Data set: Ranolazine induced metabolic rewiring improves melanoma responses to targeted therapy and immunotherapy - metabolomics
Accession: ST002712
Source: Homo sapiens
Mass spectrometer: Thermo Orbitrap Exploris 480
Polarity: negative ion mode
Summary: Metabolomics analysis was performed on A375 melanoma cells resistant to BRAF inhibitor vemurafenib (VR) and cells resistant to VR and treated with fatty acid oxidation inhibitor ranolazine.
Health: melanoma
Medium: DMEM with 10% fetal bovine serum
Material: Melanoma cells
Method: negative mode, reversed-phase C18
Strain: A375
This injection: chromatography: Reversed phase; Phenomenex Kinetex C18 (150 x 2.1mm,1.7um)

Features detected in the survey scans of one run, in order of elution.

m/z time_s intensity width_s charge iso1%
156.001 226 5.0e4 5 - -
247.082 226 5.0e4 4 - -
647.466 226 5.0e4 2 - -
155.002 226 7.4e5 5 - -
308.099 226 7.0e5 2 1 15
375.082 226 6.3e5 1 2 28
885.550 226 4.6e5 4 1 67
774.531 226 4.4e5 2 1 37
810.529 226 4.2e5 2 1 39
470.152 226 3.9e5 1 1 25
812.546 226 3.3e5 2 1 46
448.111 226 3.0e5 2 2 43
720.498 226 2.7e5 3 1 57
231.087 226 2.4e5 4 - -
808.512 226 2.4e5 2 1 36
75.009 226 2.3e5 4 - -
761.954 226 2.2e5 2 2 80
227.400 226 2.1e5 4 - -
782.496 226 1.9e5 2 1 53
746.515 226 1.7e5 3 - -
232.925 226 1.5e5 2 - -
617.482 226 1.5e5 4 - -
598.138 226 1.4e5 1 - -
421.309 226 1.3e5 2 - -
403.289 226 1.2e5 5 - -
525.108 226 1.2e5 1 - -
758.498 226 1.2e5 2 - -
273.134 226 1.2e5 3 - -
732.482 226 1.2e5 2 1 54
750.508 226 1.2e5 3 1 37
856.511 226 1.1e5 2 1 53
784.515 226 1.0e5 2 - -
832.513 226 1.0e5 2 - -
484.131 226 1.0e5 2 - -
287.114 226 1.0e5 4 - -
175.080 226 1.0e5 7 - -
203.093 226 9.7e4 2 - -
154.947 226 9.6e4 4 - -
87.617 226 9.4e4 2 - -
456.109 226 9.2e4 2 - -
217.108 226 9.1e4 2 - -
243.124 226 9.0e4 3 - -
861.549 226 8.7e4 2 1 59
306.201 226 8.6e4 4 - -
227.093 226 7.9e4 4 - -
817.274 226 7.5e4 1 - -
858.527 226 7.4e4 3 1 69
229.145 226 7.3e4 2 - -
306.083 226 6.8e4 1 - -
764.523 226 6.8e4 4 1 77
377.086 226 6.6e4 1 - -
84.502 226 6.5e4 2 - -
289.129 226 6.4e4 4 - -
297.244 226 6.4e4 3 - -
201.040 226 6.3e4 4 - -
671.466 226 6.3e4 3 - -
800.545 226 6.2e4 3 - -
831.677 226 6.2e4 1 - -
913.581 226 6.2e4 3 - -
307.194 226 6.1e4 6 - -
158.082 226 6.0e4 4 - -
755.449 226 5.9e4 2 - -
87.393 226 5.3e4 2 - -
160.936 227 5.3e5 2 - -
403.307 227 4.5e5 5 - -
445.354 227 1.8e5 2 1 27
431.338 227 1.1e5 4 - -
185.082 227 9.7e4 5 - -
478.294 227 8.5e4 2 - -
341.109 227 8.0e4 2 - -
195.906 227 7.4e4 2 - -
315.145 227 6.4e4 5 - -
189.059 227 6.2e4 5 - -
161.936 227 5.9e4 2 - -
136.863 227 5.7e4 6 - -
663.488 227 5.2e4 2 - -
860.542 227 4.9e4 2 - -
194.906 227 4.6e5 2 - -
208.935 227 1.6e5 2 - -
757.916 227 1.2e5 2 2 63
712.492 227 9.2e4 4 - -
500.278 227 7.9e4 2 - -
210.932 227 7.3e4 1 - -
157.123 227 4.7e5 2 - -
436.283 227 4.3e5 2 1 22
187.098 227 1.7e5 4 - -
173.082 227 1.6e5 3 - -
738.508 227 7.8e4 4 - -
763.511 227 7.3e4 4 - -
833.517 227 6.4e4 3 - -
480.652 227 5.1e4 1 - -
146.966 227 5.1e5 2 - -
172.958 227 2.4e5 3 - -
100.934 227 1.7e5 6 - -
144.923 227 8.4e4 5 - -
221.067 227 6.3e4 25 - -
736.492 227 5.2e4 2 - -
180.924 228 5.2e5 1 - -
182.922 228 2.8e5 1 - -
132.868 228 2.8e5 5 - -
482.255 228 1.7e5 3 2 61
412.967 228 1.2e5 1 - -
330.964 228 9.5e4 2 - -
184.919 228 9.2e4 1 - -
480.954 228 8.3e4 1 - -
134.866 228 8.0e4 4 - -
334.951 228 7.2e4 2 - -
127.897 228 6.1e4 4 - -
402.938 228 5.1e4 2 - -
252.947 228 5.1e4 1 - -
358.995 228 6.5e5 1 - -
276.992 228 6.1e5 1 1 8
440.998 228 3.9e5 1 - -
123.902 228 3.7e5 4 - -
523.001 228 3.2e5 1 - -
508.985 228 2.9e5 1 - -
129.976 228 2.7e5 2 - -
344.979 228 2.6e5 2 1 11
171.958 228 2.6e5 4 - -
426.982 228 2.5e5 1 - -
141.020 228 2.5e5 1 - -
262.976 228 2.3e5 1 - -
605.004 228 2.3e5 1 - -
494.970 228 1.5e5 1 - -
171.048 228 1.4e5 11 - -
173.956 228 1.1e5 4 - -
125.899 228 9.5e4 5 - -
141.022 228 9.0e4 1 - -
362.982 228 7.3e4 1 - -
348.966 228 7.1e4 1 - -
248.961 228 5.7e4 3 - -
455.014 228 6.0e5 1 - -
469.029 228 5.0e5 1 - -
143.021 228 3.6e5 1 - -
263.097 228 3.3e5 1 - -
537.017 228 3.2e5 1 - -
141.020 228 2.7e5 2 - -
194.989 228 2.1e5 1 - -
234.976 228 1.8e5 1 - -
157.012 228 9.6e4 1 - -
134.047 228 9.1e4 4 - -
320.997 228 8.1e4 1 - -
171.028 228 8.0e4 2 - -
269.212 228 7.5e4 14 - -
124.002 228 7.3e4 2 - -
403.000 228 6.1e4 1 - -
262.093 228 5.6e4 4 - -
141.023 228 5.4e4 1 - -
156.991 228 3.3e5 2 - -
143.071 228 1.3e5 47 - -
227.402 228 1.0e5 3 - -
179.056 228 9.6e4 18 - -
201.113 228 7.0e4 8 - -
236.971 228 7.0e4 1 - -
235.974 228 6.9e4 1 - -
99.009 228 6.2e4 9 - -
403.140 228 6.1e4 2 - -
89.024 229 7.2e5 33 - -
115.040 229 2.6e5 18 - -
168.003 229 1.8e5 1 - -
119.035 229 1.7e5 16 - -
174.002 229 9.0e4 1 - -
142.975 229 7.0e4 3 - -
157.087 229 1.7e5 60 - -
119.947 229 8.3e4 2 - -
243.160 229 5.4e4 1 - -
96.960 229 6.3e5 2 - -
171.103 229 2.5e5 28 1 10
145.051 229 2.3e5 4 - -
272.883 229 2.3e5 1 - -
274.879 229 1.9e5 1 - -
514.673 229 1.6e5 2 2 39
501.665 229 1.3e5 2 2 34
199.897 229 1.1e5 1 - -
174.954 229 1.0e5 2 - -
197.902 229 9.9e4 1 - -
200.945 229 7.9e4 2 - -
242.176 229 6.5e4 2 - -
462.299 229 5.5e4 3 - -
210.930 229 4.9e4 1 - -
276.875 229 2.6e5 1 - -
417.156 229 2.0e5 23 1 23
125.900 229 1.2e5 5 - -
147.947 229 9.6e4 5 - -
275.054 229 9.6e4 4 - -
525.665 229 6.5e4 2 - -
199.134 229 6.4e4 3 - -
212.926 229 5.2e4 1 - -
271.192 229 5.0e4 1 - -
116.934 230 1.9e5 6 - -
176.949 230 1.7e5 2 - -
98.972 230 1.5e5 5 - -
285.207 230 6.8e4 1 - -
238.912 230 6.5e4 4 - -
114.936 230 4.3e5 10 - -
161.046 230 2.7e5 16 - -
96.976 230 1.0e5 3 - -
213.150 230 9.1e4 2 - -
236.916 230 5.5e4 2 - -
88.988 230 1.2e5 12 - -
